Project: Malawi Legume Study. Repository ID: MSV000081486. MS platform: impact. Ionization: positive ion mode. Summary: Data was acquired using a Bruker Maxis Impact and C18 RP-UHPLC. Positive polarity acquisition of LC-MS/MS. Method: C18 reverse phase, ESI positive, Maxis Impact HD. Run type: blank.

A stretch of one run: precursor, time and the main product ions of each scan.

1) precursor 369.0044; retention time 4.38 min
mz,intensity
165.9428,61
175.1492,88
176.9773,55
193.0243,51
212.9066,63
231.0573,51
231.0992,57
245.9381,57
247.9300,100
263.9399,61
275.1485,49
296.9385,53
297.0605,61
302.9627,55
313.2304,59
318.9358,51
318.9988,75
331.9592,67
336.1433,67
339.0062,67
339.2270,53
340.0070,55
347.0070,49
348.3843,53
349.0115,84
355.9560,49
358.6656,59
361.7739,75

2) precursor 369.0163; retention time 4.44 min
mz,intensity
86.9715,60
97.9807,56
109.0368,48
120.0638,50
152.9316,87
189.9565,44
221.9306,54
228.0173,50
242.9289,44
247.9111,52
252.9305,75
274.9203,100
288.6931,56
290.3166,69
307.9919,60
313.9464,77
337.4045,63
338.7086,52
339.0056,83
349.9770,56
353.9507,50
358.9017,62
365.2395,58
367.0548,63

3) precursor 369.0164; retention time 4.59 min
mz,intensity
164.0072,39
177.0169,37
204.9370,51
214.9631,36
216.9717,45
232.0877,42
233.2222,39
243.9358,76
244.9285,36
247.9340,82
259.2319,42
297.7243,37
307.9978,39
318.9963,39
321.1134,51
336.1090,51
339.0770,36
342.0739,42
348.7109,49
349.0074,100
360.0226,55
367.0205,42
369.0207,48

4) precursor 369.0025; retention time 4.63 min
mz,intensity
141.0159,74
159.1104,57
176.9434,62
201.1668,62
227.1086,71
227.9853,79
228.9730,62
231.9035,69
243.1127,90
246.9210,64
247.9253,62
268.0307,67
268.9136,60
272.9340,60
283.0369,62
284.0366,67
289.9468,76
294.0126,88
325.0711,79
343.8938,95
346.1060,64
347.2681,69
348.7063,64
349.0035,100
351.2089,60
355.9508,76
358.4427,60
364.0110,86

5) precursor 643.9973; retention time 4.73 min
mz,intensity
99.9820,18
162.9966,20
193.0829,16
193.9704,21
198.9167,19
247.1225,16
257.0254,21
269.0492,17
270.9576,19
318.0745,18
345.2430,16
437.9928,24
450.8105,16
480.8454,16
500.7704,19
522.9606,16
523.9025,17
525.5459,19
584.9669,19
586.4332,19
599.7344,16
600.7590,21
602.0219,16
602.9385,16
613.1606,17
616.7524,16
622.0645,28
641.0007,100

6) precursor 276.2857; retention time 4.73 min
mz,intensity
88.0744,16
102.0880,10
117.9992,6
149.0419,8
158.9314,5
168.8619,10
185.0285,8
186.9230,8
201.0452,8
206.9744,8
212.9356,7
215.0227,8
230.8852,5
231.0128,6
235.0464,9
252.9347,7
256.2663,8
257.2650,21
257.9610,5
267.0695,7
273.1359,12
274.1174,8
274.2756,100

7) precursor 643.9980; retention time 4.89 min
mz,intensity
158.0065,26
177.0536,23
245.9709,29
290.9344,25
293.0775,28
349.3501,30
419.0740,27
423.0627,25
425.4913,23
436.9848,28
442.5289,26
450.9416,25
459.9618,27
466.9936,30
473.1476,29
526.4736,44
540.9963,25
562.9410,30
563.0120,26
568.5437,33
572.7666,25
575.8887,26
582.0452,41
598.4774,29
600.5430,32
619.0443,23
641.0157,100
641.5038,25

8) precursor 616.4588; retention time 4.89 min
mz,intensity
182.9697,24
227.9272,23
229.9236,25
243.9413,51
245.9358,100
246.9168,32
247.9326,62
248.9174,30
267.9413,42
269.9376,62
274.9315,20
285.9484,29
287.9447,53
289.9427,49
290.9283,22
329.9566,30
331.9536,33
349.9630,25
351.9609,32
393.9730,50
411.9842,41
413.9746,31
415.9666,24
455.9850,33
475.9913,59
477.9917,26
540.0032,64
558.0157,49

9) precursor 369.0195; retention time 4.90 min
mz,intensity
118.9808,41
140.0648,53
172.9558,49
199.1331,44
201.1139,68
206.9863,58
207.0591,42
244.9348,59
245.9395,58
267.1561,44
282.1201,44
285.9556,58
309.2050,42
311.1794,47
313.9369,64
321.2128,41
327.0067,47
329.7286,51
332.8556,56
338.6571,54
338.9903,69
348.4257,61
348.7186,51
349.0045,100
349.2132,69
360.0142,75
361.9985,64
362.4076,41

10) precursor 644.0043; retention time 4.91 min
mz,intensity
138.0343,4
149.9548,5
173.0203,4
221.2149,3
261.1201,3
262.9298,3
288.9947,3
329.9557,3
340.1552,3
343.1363,4
386.8906,3
387.1892,3
397.1432,3
398.9331,3
417.1100,3
447.3219,3
493.1891,4
527.9974,5
548.8719,3
574.9626,3
575.7869,4
596.2000,4
596.9780,3
604.0087,4
609.3384,5
641.0024,16
642.0115,3
644.0100,100

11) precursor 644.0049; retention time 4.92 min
mz,intensity
213.9242,5
224.9582,8
227.9380,5
251.0060,6
254.9193,7
267.9514,5
287.0486,7
297.3193,5
304.9731,6
359.0302,5
385.8261,6
394.2962,5
401.4500,8
446.9919,6
527.0071,6
539.9995,6
545.9001,8
547.0507,6
557.8497,10
586.9824,7
602.0377,7
603.0416,6
619.9299,7
622.0204,6
640.9966,16
641.5311,6
642.4947,5
644.0107,100

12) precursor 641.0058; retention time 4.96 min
mz,intensity
218.9995,41
229.9847,51
230.1023,41
258.8978,41
262.9959,47
324.0107,39
328.0124,61
333.9754,41
337.1041,43
339.0456,47
378.2733,43
393.9612,47
425.2326,65
431.0677,39
504.8972,49
518.0037,65
518.1778,65
522.9243,53
529.8907,61
543.2401,39
547.9452,41
557.9926,47
570.9674,51
576.0074,49
595.0068,43
601.2618,45
602.0205,100
603.0374,39

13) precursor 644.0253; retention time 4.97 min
mz,intensity
126.9477,20
140.0649,19
171.1101,20
179.1615,34
228.9467,18
246.9126,18
249.0288,18
280.9290,29
331.0471,19
456.9919,24
477.1400,18
481.9789,22
491.5410,19
522.0104,27
528.0956,18
539.9833,25
542.0104,21
593.2183,19
596.8878,21
601.0778,21
602.0349,44
609.0187,24
615.0156,18
619.0258,18
623.7184,23
641.0015,100
641.2020,28
641.5040,52

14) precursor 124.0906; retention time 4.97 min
mz,intensity
79.0547,100
112.0408,68

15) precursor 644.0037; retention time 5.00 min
mz,intensity
125.9915,5
143.1034,4
144.9549,3
191.9847,5
207.9451,3
223.0018,3
314.8779,3
321.0367,4
337.1081,4
341.0276,4
344.8860,3
432.9668,4
445.2625,3
477.9911,4
491.0857,4
513.1411,4
516.9491,4
562.0201,5
562.5073,5
572.9332,4
580.1660,3
602.0347,3
618.9510,3
627.0571,3
633.0027,4
641.0084,13
641.9589,4
644.0131,100

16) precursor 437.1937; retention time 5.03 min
mz,intensity
80.9470,73
84.9607,81
134.9200,54
149.0940,54
167.0235,46
167.0592,49
170.9147,46
183.0369,49
185.9465,39
196.9080,39
214.9166,83
215.1389,49
253.1098,54
262.8402,54
285.0621,71
287.9592,56
289.0559,61
290.8999,39
299.9628,49
346.7958,100
364.9577,49
395.1239,44
398.2888,59
401.3071,46
415.2565,51
419.8455,46

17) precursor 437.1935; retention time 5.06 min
mz,intensity
98.9861,5
136.9176,4
170.9987,7
173.9647,8
197.0263,5
204.9931,7
246.9527,6
280.1315,6
289.9234,5
329.1688,5
331.2129,5
333.1435,7
337.9542,4
343.0599,7
371.9701,6
378.8517,5
381.2523,7
383.0067,7
391.8626,7
393.9160,4
401.9982,4
402.1480,4
407.1442,7
408.9861,8
414.1696,5
427.2274,6
435.2210,5
437.1949,100

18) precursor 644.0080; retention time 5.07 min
mz,intensity
161.0065,2
215.1363,3
241.9549,3
244.9082,2
247.9295,2
259.0017,2
287.9505,3
298.9713,3
302.9920,3
330.9352,2
339.3708,3
365.0034,4
430.8720,2
463.9126,4
510.4929,3
526.8917,3
529.9521,3
570.2521,2
573.3770,2
575.1362,3
602.0269,11
602.5532,4
622.0230,2
633.1495,3
641.0052,4
641.2383,3
641.4775,2
644.0087,100

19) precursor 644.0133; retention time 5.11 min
mz,intensity
160.0742,4
220.0284,6
226.9773,4
247.9177,4
249.2268,4
286.9537,4
328.8569,4
356.8141,4
357.1017,6
365.0001,5
406.9264,5
424.0327,4
438.2153,5
438.9427,4
450.7167,5
490.8219,4
541.0289,4
548.4887,5
558.5015,4
588.1054,5
588.2753,4
597.5233,4
602.0042,12
609.9930,4
619.9805,4
639.9531,6
641.0048,7
644.0141,100

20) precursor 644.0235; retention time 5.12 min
mz,intensity
180.0980,28
188.9219,31
225.0161,34
246.9839,25
247.2210,24
261.9139,24
302.0161,25
307.9295,31
340.8583,26
347.0928,32
355.0086,30
393.0236,30
437.1017,25
473.1296,24
484.8358,35
540.2883,34
545.0209,25
556.9852,26
572.8214,39
585.5404,28
600.8585,32
601.9995,42
614.0107,25
630.9720,32
636.0244,25
640.0092,32
641.0076,100
642.0091,42

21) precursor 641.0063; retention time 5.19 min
mz,intensity
156.9769,37
168.0028,44
177.1068,32
237.9580,44
276.8980,34
281.0138,38
285.9865,34
296.7653,34
302.1087,41
307.0813,32
333.1788,43
348.0056,53
353.9517,31
376.8795,43
384.0251,34
401.0119,38
407.0536,32
453.1822,31
497.1456,37
523.0363,38
533.0046,32
559.0900,32
571.2476,53
582.0234,47
602.0380,79
603.0195,59
604.0255,37
640.9968,100

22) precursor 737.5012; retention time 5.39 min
mz,intensity
158.9663,2
184.0755,2
214.1310,2
231.9772,2
262.1509,2
287.2062,2
293.1108,2
304.8845,2
309.9895,2
427.6578,2
428.1309,2
435.8441,2
444.9382,2
509.7620,2
556.5715,2
644.0004,2
653.9395,2
654.9023,2
676.0343,2
694.8973,2
696.5460,3
702.4907,2
718.4671,2
729.0663,2
730.6190,2
734.5814,2
735.5704,2
737.5031,100

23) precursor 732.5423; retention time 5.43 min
mz,intensity
117.0928,14
143.0458,13
156.0772,21
158.9634,13
175.1321,14
211.1429,16
228.9077,14
239.9737,14
265.0310,13
294.0541,21
302.1875,20
441.2120,14
476.0243,18
491.5609,14
549.7292,16
574.1342,14
592.9747,19
609.2715,16
637.2552,20
641.0038,27
644.0111,16
664.9885,16
665.9973,14
682.5500,14
693.0278,19
698.5686,14
715.5153,25
732.5441,100

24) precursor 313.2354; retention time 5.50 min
mz,intensity
79.0559,6
93.0587,8
99.9831,4
115.0368,4
133.0658,5
149.0612,20
158.9238,4
160.0031,6
163.0017,6
168.0377,5
181.9208,4
193.0982,7
197.1576,4
210.9404,4
260.9132,7
271.9142,3
284.0547,4
286.8817,4
311.1395,5
311.2599,8
313.2337,100

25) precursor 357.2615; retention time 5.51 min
mz,intensity
117.9996,11
147.1182,8
149.9487,8
183.0009,7
187.0827,6
207.8857,8
212.9142,7
224.1259,9
243.9349,5
251.9220,6
256.9813,6
271.8923,5
273.0128,5
276.1625,5
277.1206,5
311.9734,4
314.2952,8
317.8615,6
319.9137,10
332.2253,7
333.3171,5
338.0622,11
341.2233,9
351.9059,4
352.0988,7
355.1286,7
355.2236,5
357.2614,100

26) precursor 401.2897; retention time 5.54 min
mz,intensity
115.9621,6
131.0752,8
136.0628,6
141.0238,11
149.9455,7
169.0361,6
179.1816,7
186.9221,6
199.0048,5
226.9760,7
243.9394,9
244.9826,6
247.9326,9
290.2482,6
330.9943,7
346.9874,9
368.0146,8
368.9807,8
369.0168,9
369.4565,6
373.8778,6
376.9901,8
378.0026,8
378.9935,6
382.0132,6
390.4578,6
399.3162,14
401.2903,100

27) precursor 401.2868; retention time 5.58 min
mz,intensity
115.0193,8
120.0305,8
133.9709,15
134.9942,7
140.0342,7
154.9608,7
157.0522,8
161.0086,10
192.9713,6
197.0168,16
204.9781,7
206.8976,8
216.0538,9
218.9577,7
220.0261,8
245.0706,8
249.0400,8
311.9479,7
316.9432,7
318.0332,7
342.0070,10
367.0126,30
368.0015,9
372.0177,7
377.0051,30
377.1196,6
399.3069,19
401.2871,100

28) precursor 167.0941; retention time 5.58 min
mz,intensity
79.0546,9
83.0547,10
84.9597,100
102.9632,6
120.9799,7
124.0861,57
125.9814,7
143.9958,20
144.0335,6
149.0061,5
162.0096,26

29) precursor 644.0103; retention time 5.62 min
mz,intensity
143.1037,4
232.9540,5
242.1168,4
243.1631,4
250.0993,4
271.9580,4
277.1505,4
287.0386,4
308.9803,5
310.8018,4
389.0424,4
447.9262,6
450.8520,4
497.8497,5
503.3129,4
521.9612,4
530.5234,4
544.0410,5
551.6948,5
556.5651,4
563.9942,5
568.9304,4
585.9460,4
634.8708,5
640.9305,5
641.0002,12
641.5034,7
644.0126,100

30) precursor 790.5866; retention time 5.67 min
mz,intensity
87.0424,33
117.0887,33
126.0250,38
154.8177,37
158.1229,45
168.0356,38
175.1312,33
184.0699,100
187.0127,28
200.9966,32
216.2111,33
253.2208,32
311.0661,31
329.9982,38
330.2689,40
337.0232,37
338.0415,31
370.9316,31
381.9824,35
422.3141,27
456.1848,44
510.0850,36
535.3309,32
535.4301,33
566.8287,27
586.1636,37
698.9841,29
790.5881,86
